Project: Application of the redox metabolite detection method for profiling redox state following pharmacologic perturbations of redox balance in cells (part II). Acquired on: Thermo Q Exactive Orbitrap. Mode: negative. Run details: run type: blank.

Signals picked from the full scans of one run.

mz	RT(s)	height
306.898	565	4.0e4
165.019	567	9.0e6
121.030	567	3.6e6
166.054	567	7.1e5
167.023	567	6.9e4
125.900	567	4.1e4
312.902	569	1.3e5
187.001	571	8.8e4
269.249	571	3.7e4
162.960	573	1.4e5
247.912	573	5.7e4
141.967	576	4.4e4
300.894	576	4.0e4
166.023	578	8.1e5
91.022	578	4.9e5
100.986	578	3.4e5
165.027	578	6.7e4
107.050	578	4.1e4
140.966	580	2.6e5
174.941	580	3.8e4
191.020	582	4.3e4
165.013	584	6.4e4
125.900	584	4.8e4
174.975	584	3.9e4
73.030	586	4.5e5
280.906	589	1.3e5
96.977	589	5.4e4
232.925	589	3.7e4
240.946	591	4.2e4
90.971	593	3.2e5
125.900	593	3.9e4
227.916	597	4.4e4
206.938	600	1.1e5
239.950	600	3.8e4
73.030	602	4.4e5
165.027	602	4.3e4
131.035	602	3.9e4
115.077	604	3.3e5
91.022	608	5.4e5
238.949	611	1.4e5
181.959	611	5.2e4
96.977	611	4.7e4
94.981	613	1.5e6
90.971	613	3.2e5
246.930	613	3.2e5
140.966	613	2.7e5
128.997	613	2.6e5
346.878	613	1.1e5
338.896	613	4.4e4
172.977	615	1.3e5
125.900	615	4.4e4
221.155	617	4.2e4
304.921	619	7.5e4
96.977	619	7.2e4
181.014	619	6.6e4
412.850	619	5.3e4
94.981	624	1.6e6
91.022	626	5.4e5
74.994	626	2.9e5
128.997	626	2.7e5
286.923	626	8.5e4
278.941	626	4.1e4
157.051	628	4.8e4
115.076	635	3.4e5
142.963	635	4.5e4
158.976	635	4.3e4
173.978	635	3.9e4
90.971	637	3.5e5
214.934	637	4.9e4
272.924	641	4.0e4
135.945	643	2.8e5
132.984	643	9.3e4
148.962	646	1.0e5
94.981	648	1.5e6
128.035	648	3.3e5
75.995	648	4.7e4
188.955	650	1.1e5
96.978	650	5.3e4
256.911	650	4.7e4
128.997	654	2.4e5
227.916	656	4.6e4
94.981	659	1.4e6
156.943	661	3.4e5
76.991	661	5.7e4
94.981	665	1.4e6
232.925	665	4.1e4
90.971	672	3.5e5
115.077	672	3.3e5
135.945	674	2.4e5
182.956	674	6.4e4
96.977	674	4.9e4
100.986	678	3.1e5
248.928	678	6.6e4
94.981	687	1.3e6
143.108	687	6.5e5
73.030	687	4.9e5
115.076	687	3.5e5
74.994	687	2.5e5
256.911	694	4.7e4
100.986	700	2.8e5
